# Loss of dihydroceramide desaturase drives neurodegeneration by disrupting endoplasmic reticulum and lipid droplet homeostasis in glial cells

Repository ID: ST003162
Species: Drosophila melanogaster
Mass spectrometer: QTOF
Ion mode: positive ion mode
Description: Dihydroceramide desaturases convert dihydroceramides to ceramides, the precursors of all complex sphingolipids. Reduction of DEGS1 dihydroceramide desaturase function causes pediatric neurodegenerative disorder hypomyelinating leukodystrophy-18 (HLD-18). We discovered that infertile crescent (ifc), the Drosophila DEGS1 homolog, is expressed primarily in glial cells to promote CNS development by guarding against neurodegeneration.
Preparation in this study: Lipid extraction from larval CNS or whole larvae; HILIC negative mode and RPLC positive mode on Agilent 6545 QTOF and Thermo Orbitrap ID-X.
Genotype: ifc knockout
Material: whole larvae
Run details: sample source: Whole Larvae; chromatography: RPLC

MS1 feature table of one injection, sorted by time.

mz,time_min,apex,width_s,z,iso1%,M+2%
1281.990,1.14,4.8e3,7,-,-,-
1294.562,1.14,4.3e3,7,-,-,-
1096.147,1.14,4.2e3,5,-,-,-
1328.678,1.14,4.1e3,6,1,70,-
1096.002,1.14,3.9e3,7,-,-,-
1294.763,1.14,3.6e3,7,-,-,-
1293.964,1.14,3.4e3,6,1,93,-
1293.361,1.14,3.2e3,5,-,-,-
1288.574,1.14,3.1e3,6,1,128,-
1382.558,1.14,3.0e3,7,-,-,-
1285.651,1.14,2.8e3,6,3,203,-
1331.687,1.14,2.7e3,4,-,-,-
1224.167,1.14,2.6e3,6,-,-,-
1108.076,1.14,2.4e3,10,-,-,-
1078.797,1.14,2.4e3,6,-,-,-
1610.225,1.14,2.4e3,4,2,108,-
1183.050,1.14,2.3e3,5,-,-,-
1609.474,1.14,2.3e3,3,2,154,-
1293.565,1.14,2.3e3,5,-,-,-
1292.967,1.14,2.2e3,3,-,-,-
1383.058,1.14,2.1e3,6,-,-,-
1332.190,1.14,2.0e3,5,1,95,-
1326.349,1.14,2.0e3,4,-,-,-
1264.462,1.14,1.8e3,6,-,-,-
1219.370,1.15,8.2e3,5,-,-,-
1098.577,1.15,7.5e3,7,-,-,-
1098.720,1.15,7.2e3,5,-,-,-
1281.549,1.15,6.5e3,3,-,-,-
1284.575,1.15,6.4e3,6,1,107,-
1219.772,1.15,5.6e3,6,-,-,-
1281.668,1.15,5.5e3,6,2,87,-
1605.968,1.15,5.1e3,5,1,57,-
1098.148,1.15,4.8e3,5,1,92,-
1009.150,1.15,4.6e3,6,-,-,-
1524.462,1.15,4.3e3,5,-,-,-
1278.149,1.15,3.9e3,6,2,80,-
1095.857,1.15,3.8e3,6,-,-,-
1600.959,1.15,3.3e3,5,2,100,-
1223.368,1.15,3.3e3,5,-,-,-
1098.003,1.15,3.3e3,4,-,-,-
1280.770,1.15,3.2e3,5,-,-,-
1287.986,1.15,3.1e3,5,1,123,-
1329.190,1.15,3.1e3,7,2,94,-
1242.186,1.15,3.0e3,11,-,-,-
1288.179,1.15,2.9e3,7,-,-,-
1520.980,1.15,2.6e3,8,2,181,-
1284.655,1.15,2.5e3,7,3,273,-
1009.487,1.15,2.5e3,8,-,-,-
1282.843,1.15,2.4e3,11,-,-,-
1078.968,1.15,2.2e3,3,-,-,-
1095.714,1.15,2.2e3,5,-,-,-
1158.558,1.15,2.1e3,14,-,-,-
1280.829,1.15,2.1e3,4,-,-,-
1054.304,1.15,2.1e3,3,-,-,-
1008.649,1.15,2.0e3,4,3,245,-
1213.783,1.15,2.0e3,5,-,-,-
1035.166,1.15,1.8e3,3,-,-,-
1526.723,1.15,1.7e3,4,1,140,-
1101.721,1.15,1.6e3,4,-,-,-
1274.745,1.16,7.3e3,6,-,-,-
1285.172,1.16,7.0e3,5,1,58,-
1098.290,1.16,6.7e3,6,1,57,-
1513.471,1.16,5.4e3,6,-,-,-
1273.552,1.16,5.4e3,5,-,-,-
1279.142,1.16,4.7e3,7,-,-,-
1278.534,1.16,4.3e3,4,-,-,-
1284.175,1.16,4.1e3,7,-,-,-
1223.768,1.16,4.0e3,5,-,-,-
1223.967,1.16,3.9e3,6,-,-,-
1260.743,1.16,3.6e3,18,-,-,-
1576.191,1.16,3.5e3,5,2,140,-
1288.780,1.16,3.5e3,7,-,-,-
1117.959,1.16,3.5e3,12,-,-,-
1219.972,1.16,3.5e3,6,-,-,-
1273.155,1.16,3.3e3,5,-,-,-
1241.995,1.16,3.3e3,7,-,-,-
1601.211,1.16,3.2e3,6,-,-,-
1242.396,1.16,3.0e3,11,-,-,-
1096.286,1.16,2.9e3,8,-,-,-
1601.712,1.16,2.9e3,5,-,-,-
1218.771,1.16,2.7e3,4,-,-,-
1282.519,1.16,2.6e3,6,-,-,-
1016.320,1.16,2.5e3,9,-,-,-
1527.964,1.16,2.5e3,5,2,102,-
1277.545,1.16,2.5e3,5,-,-,-
1288.370,1.16,2.5e3,5,-,-,-
1101.856,1.16,2.5e3,3,-,-,-
1012.649,1.16,2.4e3,6,-,-,-
1293.766,1.16,2.4e3,4,-,-,-
1213.982,1.16,2.3e3,5,-,-,-
961.382,1.16,2.3e3,6,-,-,-
1604.968,1.16,2.3e3,5,-,-,-
1214.182,1.16,2.2e3,4,-,-,-
1293.164,1.16,2.2e3,7,-,-,-
1243.651,1.16,1.9e3,4,-,-,-
1100.903,1.16,1.9e3,11,-,-,-
1582.440,1.16,1.9e3,5,-,-,-
1524.968,1.16,1.9e3,4,-,-,-
1062.127,1.16,1.8e3,3,3,130,-
1268.567,1.17,8.3e3,6,1,81,60
1219.572,1.17,7.9e3,5,-,-,-
1274.546,1.17,7.5e3,5,-,-,-
1516.975,1.17,7.4e3,6,2,111,-
1214.575,1.17,7.3e3,5,1,81,-
1513.219,1.17,7.2e3,7,-,-,-
1267.966,1.17,7.2e3,6,1,99,97
1268.764,1.17,7.2e3,5,1,79,41
1274.345,1.17,6.9e3,6,1,37,-
1219.170,1.17,6.5e3,5,1,38,-
1280.982,1.17,6.4e3,6,-,-,-
1261.756,1.17,6.0e3,6,-,-,-
1278.941,1.17,5.7e3,6,-,-,-
1274.148,1.17,5.0e3,6,-,-,-
1273.352,1.17,4.7e3,6,-,-,-
1278.340,1.17,4.6e3,6,1,86,-
1521.230,1.17,4.6e3,7,2,93,-
1273.753,1.17,4.6e3,5,-,-,-
1282.337,1.17,4.5e3,6,-,-,-
1516.723,1.17,4.0e3,7,2,225,-
1016.783,1.17,3.8e3,12,-,-,-
1588.962,1.17,3.7e3,6,2,129,-
1513.721,1.17,3.3e3,6,-,-,-
1065.553,1.17,3.1e3,5,-,-,-
1528.213,1.17,3.1e3,6,1,120,80
1264.171,1.17,2.8e3,10,-,-,-
1241.596,1.17,2.4e3,8,-,-,-
1271.372,1.17,2.4e3,6,1,123,-
1065.951,1.17,2.3e3,5,-,-,-
1053.969,1.17,2.2e3,3,-,-,-
1012.814,1.17,2.2e3,5,-,-,-
1062.290,1.17,2.2e3,6,-,-,-
1277.343,1.17,2.2e3,4,-,-,-
1227.965,1.17,2.0e3,2,-,-,-
1284.490,1.17,1.9e3,3,-,-,-
1096.431,1.17,1.9e3,5,-,-,-
961.130,1.17,1.9e3,6,-,-,-
318.241,1.17,1.7e3,14,-,-,-
1261.355,1.18,8.2e3,5,1,31,-
1264.358,1.18,7.9e3,6,1,108,32
1274.946,1.18,5.9e3,6,-,-,-
1580.196,1.18,5.7e3,6,2,204,-
296.259,1.18,5.4e3,16,-,-,-
1267.766,1.18,5.1e3,6,-,-,-
1223.569,1.18,4.1e3,6,-,-,-
1273.951,1.18,4.1e3,6,-,-,-
1209.976,1.18,3.8e3,7,-,-,-
1016.870,1.18,3.5e3,11,-,-,-
1214.377,1.18,3.4e3,5,-,-,-
961.256,1.18,3.3e3,7,-,-,-
1272.957,1.18,3.0e3,6,-,-,-
1277.744,1.18,2.9e3,5,-,-,-
1278.843,1.18,2.7e3,5,2,149,-
1588.708,1.18,2.6e3,5,2,177,-
961.506,1.18,2.4e3,9,-,-,-
1065.880,1.18,2.4e3,5,-,-,-
1241.801,1.18,2.3e3,6,-,-,-
1271.775,1.18,2.3e3,5,-,-,-
1222.569,1.18,2.3e3,5,-,-,-
1218.168,1.18,1.9e3,4,-,-,-
1288.650,1.18,1.9e3,4,3,208,-
1057.143,1.18,1.7e3,3,-,-,-
1525.478,1.18,1.6e3,3,-,-,-
1284.033,1.18,1.6e3,5,-,-,-
1261.557,1.19,8.3e3,5,-,-,-
1512.967,1.19,6.6e3,8,1,28,-
1261.159,1.19,6.2e3,7,1,44,-
1584.455,1.19,5.9e3,5,2,210,-
1278.739,1.19,5.3e3,6,-,-,-
1253.040,1.19,4.8e3,6,-,-,-
1260.948,1.19,4.5e3,7,1,110,-
1016.688,1.19,4.4e3,12,-,-,-
1275.049,1.19,4.3e3,6,-,-,-
1253.239,1.19,4.1e3,6,-,-,-
1275.249,1.19,3.9e3,6,-,-,-
1277.946,1.19,3.2e3,5,-,-,-
1100.781,1.19,2.8e3,8,-,-,-
1066.119,1.19,2.7e3,5,-,-,-
1271.571,1.19,2.6e3,4,1,96,-
1593.430,1.19,2.4e3,6,-,-,-
1215.974,1.19,2.2e3,5,-,-,-
1054.634,1.19,2.2e3,4,-,-,-
1579.946,1.19,2.2e3,2,-,-,-
1242.512,1.19,2.1e3,9,-,-,-
320.256,1.19,2.1e3,9,-,-,-
1575.943,1.19,2.0e3,4,2,231,-
1276.748,1.19,1.6e3,2,-,-,-
403.233,1.19,4.8e3,13,-,-,-
1218.970,1.19,4.7e3,5,-,-,-
1258.839,1.19,4.1e3,6,-,-,-
1062.543,1.19,4.0e3,6,3,104,-
1275.451,1.19,3.8e3,5,-,-,-
1258.636,1.19,3.5e3,6,-,-,-
1274.847,1.19,3.4e3,5,-,-,-
1259.441,1.19,2.7e3,5,-,-,-
1252.438,1.19,2.6e3,4,1,112,-
1272.762,1.19,2.5e3,5,-,-,-
1065.715,1.19,2.3e3,6,-,-,-
1062.374,1.19,2.2e3,5,2,187,-
1279.646,1.19,2.2e3,4,-,-,-
1048.867,1.19,1.9e3,5,3,237,-
1262.448,1.19,1.7e3,3,-,-,-
1279.247,1.19,1.7e3,3,-,-,-
1259.040,1.20,5.2e3,5,-,-,-
1252.838,1.20,4.8e3,6,-,-,-
1044.032,1.20,4.6e3,5,3,118,-
1252.636,1.20,4.3e3,5,1,46,-
1049.368,1.20,3.5e3,6,-,-,-
1257.751,1.20,3.5e3,12,-,-,-
1063.044,1.20,3.0e3,6,-,-,-
1261.024,1.20,2.9e3,13,1,86,-
1279.541,1.20,2.9e3,6,-,-,-
425.214,1.20,2.6e3,46,-,-,-
1274.643,1.20,2.3e3,4,2,183,-
1049.703,1.20,2.1e3,4,-,-,-
1257.233,1.20,2.0e3,4,-,-,-
1047.531,1.20,2.0e3,3,-,-,-
1279.444,1.20,1.9e3,4,-,-,-
1066.044,1.20,1.9e3,5,-,-,-
1567.189,1.20,1.9e3,3,-,-,-
1512.717,1.21,6.8e3,8,-,-,-
1044.199,1.21,4.6e3,6,3,102,-
1512.466,1.21,3.7e3,9,-,-,-
1118.258,1.21,3.6e3,13,-,-,-
1016.418,1.21,3.3e3,13,-,-,-
1258.038,1.21,2.8e3,9,-,-,-
1261.829,1.21,2.5e3,3,-,-,-
1016.964,1.21,2.4e3,6,-,-,-
1263.234,1.21,1.7e3,3,-,-,-
1118.159,1.22,4.6e3,12,-,-,-
1062.712,1.22,4.1e3,6,-,-,-
1259.240,1.22,3.8e3,6,-,-,-
1118.559,1.22,2.5e3,11,-,-,-
1258.445,1.22,2.3e3,6,-,-,-
1263.440,1.22,2.1e3,4,-,-,-
1512.210,1.22,1.7e3,3,-,-,-
1118.058,1.23,4.1e3,13,-,-,-
979.736,1.23,3.1e3,7,-,-,-
1049.033,1.23,3.0e3,6,2,115,-
1262.637,1.23,2.2e3,5,1,97,-
1259.637,1.23,2.1e3,6,-,-,-
1260.301,1.23,1.8e3,3,-,-,-
1210.046,1.23,1.5e3,4,-,-,-
1018.324,1.23,1.5e3,3,-,-,-
142.121,1.23,1.5e3,3,-,-,-
1074.823,1.23,3.2e3,6,3,163,-
1262.236,1.23,2.0e3,2,-,-,-
125.107,1.23,1.5e3,3,-,-,-
1306.184,1.24,1.8e3,2,-,-,-
1260.193,1.24,1.7e3,7,-,-,-
85.076,1.24,1.5e3,4,-,-,-
122.054,1.24,1.5e3,3,-,-,-
1439.194,1.24,1.4e3,2,-,-,-
979.985,1.25,6.2e3,7,2,79,-
1016.599,1.25,4.3e3,13,-,-,-
806.034,1.25,3.8e3,2,-,-,-
1327.926,1.25,2.2e3,4,-,-,-
1258.183,1.25,2.0e3,9,-,-,-
982.002,1.25,1.7e3,2,-,-,-
894.441,1.25,1.5e3,3,-,-,-
724.708,1.25,1.4e3,3,-,-,-
789.940,1.25,1.3e3,2,-,-,-
630.066,1.26,6.4e3,3,-,-,-
980.237,1.26,6.0e3,8,2,62,-
1103.406,1.26,2.0e3,3,-,-,-
866.110,1.26,1.9e3,4,3,123,-
857.432,1.26,1.4e3,3,-,-,-
1470.703,1.26,1.4e3,2,-,-,-
784.053,1.27,4.8e3,3,-,-,-
1016.508,1.27,4.7e3,12,-,-,-
144.066,1.27,4.6e3,3,-,-,-
405.009,1.27,4.4e3,3,-,-,-
138.055,1.27,4.2e3,3,-,-,-
1118.358,1.27,3.5e3,12,-,-,-
1271.032,1.27,3.3e3,5,2,124,-
1100.541,1.27,3.0e3,12,-,-,-
126.056,1.27,2.6e3,3,-,-,-
746.097,1.27,2.5e3,3,-,-,-
868.920,1.27,2.2e3,4,2,85,-
767.436,1.27,2.1e3,3,-,-,-
1467.374,1.27,2.0e3,6,-,-,-
1262.522,1.27,1.9e3,4,2,179,-
812.385,1.27,1.7e3,3,-,-,-
1165.061,1.27,1.7e3,2,-,-,-
1103.283,1.27,1.6e3,2,-,-,-
1331.498,1.27,1.4e3,3,-,-,-
608.615,1.28,6.2e3,5,3,106,-
1257.612,1.28,5.0e3,10,-,-,-
840.080,1.28,3.8e3,2,-,-,-
847.460,1.28,3.0e3,4,2,65,-
741.423,1.28,2.9e3,3,1,64,-
1033.163,1.28,2.6e3,5,-,-,-
630.827,1.28,2.5e3,4,-,-,-
1290.665,1.28,2.4e3,3,1,78,-
744.082,1.28,2.4e3,4,-,-,-
1242.285,1.28,2.3e3,14,-,-,-
1033.504,1.28,2.3e3,3,-,-,-
664.855,1.28,2.2e3,3,-,-,-
841.906,1.28,2.2e3,3,2,101,-
819.417,1.28,2.1e3,4,2,94,-
798.363,1.28,2.1e3,3,2,84,-
849.939,1.28,2.1e3,4,2,115,-
790.927,1.28,2.0e3,4,2,126,-
1297.449,1.28,1.8e3,3,-,-,-
617.860,1.28,1.7e3,2,-,-,-
848.451,1.28,1.7e3,3,-,-,-
658.357,1.28,1.7e3,2,-,-,-
887.469,1.28,1.6e3,4,-,-,-
1018.515,1.28,1.6e3,4,-,-,-
1466.875,1.28,1.5e3,3,3,135,-
855.881,1.28,1.5e3,3,-,-,-
860.442,1.28,1.4e3,2,-,-,-
884.763,1.28,1.4e3,2,-,-,-
613.159,1.28,3.1e3,4,-,-,-
1257.459,1.28,3.0e3,11,-,-,-
571.823,1.28,2.9e3,3,-,-,-
827.470,1.28,2.8e3,4,-,-,-
1467.043,1.28,2.6e3,6,-,-,-
878.461,1.28,2.5e3,5,-,-,-
768.536,1.28,2.4e3,2,-,-,-
1100.409,1.28,2.4e3,8,-,-,-
1257.320,1.28,2.3e3,6,-,-,-
764.405,1.28,1.9e3,3,-,-,-
869.129,1.29,7.3e3,3,1,35,26
243.184,1.29,6.4e3,3,2,27,-
642.391,1.29,6.2e3,3,-,-,-
645.846,1.29,5.5e3,5,1,47,-
786.164,1.29,5.3e3,4,1,38,-
622.348,1.29,4.9e3,3,2,63,-
188.116,1.29,4.4e3,3,-,-,-
630.366,1.29,3.4e3,6,-,-,-
235.653,1.29,3.3e3,3,-,-,-
287.244,1.29,3.2e3,4,-,-,-
770.412,1.29,2.4e3,3,-,-,-
613.319,1.29,2.3e3,4,-,-,-
404.245,1.29,2.2e3,3,-,-,-
385.713,1.29,2.2e3,3,-,-,-
528.310,1.29,2.1e3,2,-,-,-
403.724,1.29,2.1e3,2,-,-,-
663.329,1.29,2.0e3,2,-,-,-
632.322,1.29,1.7e3,2,-,-,-
810.423,1.29,1.6e3,4,-,-,-
731.373,1.29,1.6e3,3,-,-,-
859.438,1.29,1.6e3,3,-,-,-
696.840,1.29,1.6e3,2,-,-,-
616.321,1.29,1.5e3,2,-,-,-
414.242,1.30,6.3e3,3,2,46,-
202.132,1.30,5.5e3,3,-,-,-
355.234,1.30,5.0e3,3,-,-,-
438.011,1.30,4.9e3,3,-,-,-
288.228,1.30,4.2e3,3,-,-,-
350.226,1.30,3.7e3,4,-,-,-
925.155,1.30,3.7e3,2,-,-,-
1257.893,1.30,3.6e3,11,-,-,-
279.687,1.30,3.3e3,3,-,-,-
675.333,1.30,3.3e3,3,-,-,-
546.287,1.30,3.2e3,2,-,-,-
185.128,1.30,3.2e3,4,-,-,-
889.903,1.30,3.0e3,3,2,115,-
321.701,1.30,2.9e3,2,-,-,-
660.342,1.30,2.8e3,3,-,-,-
470.298,1.30,2.7e3,4,-,-,-
457.275,1.30,2.5e3,4,-,-,-
771.368,1.30,2.0e3,2,-,-,-
661.341,1.30,2.0e3,2,-,-,-
330.680,1.30,1.9e3,2,-,-,-
427.095,1.31,7.8e3,3,1,24,-
286.212,1.31,6.9e3,4,-,-,-
260.054,1.31,6.4e3,3,-,-,-
118.065,1.31,5.6e3,3,-,-,-
1132.538,1.31,5.5e3,3,2,115,-
416.285,1.31,5.1e3,4,-,-,-
928.269,1.31,5.1e3,2,-,-,-
424.196,1.31,4.3e3,2,-,-,-
684.256,1.31,4.3e3,3,-,-,-
274.212,1.31,3.8e3,3,-,-,-
596.114,1.31,3.8e3,2,-,-,-
610.096,1.31,3.6e3,2,-,-,-
227.011,1.31,3.5e3,2,-,-,-
1254.548,1.31,3.4e3,2,-,-,-
423.090,1.31,3.2e3,2,-,-,-
152.057,1.31,3.2e3,2,-,-,-
444.174,1.31,3.0e3,2,-,-,-
684.129,1.31,2.9e3,2,-,-,-
198.032,1.31,2.7e3,2,-,-,-
439.159,1.31,2.7e3,2,-,-,-
631.314,1.31,2.4e3,2,-,-,-
459.744,1.31,2.4e3,3,-,-,-
667.232,1.31,1.9e3,2,-,-,-
345.224,1.31,1.5e3,2,-,-,-
273.145,1.32,6.9e3,3,-,-,-
766.215,1.32,6.5e3,2,-,-,-
279.156,1.32,5.8e3,4,-,-,-
316.140,1.32,5.7e3,3,-,-,-
207.006,1.32,5.6e3,3,-,-,-
303.161,1.32,5.3e3,3,-,-,-
179.049,1.32,5.1e3,2,-,-,-
333.168,1.32,5.1e3,2,-,-,-
295.113,1.32,5.0e3,1,-,-,-
203.011,1.32,4.8e3,3,-,-,-
91.054,1.32,4.2e3,3,-,-,-
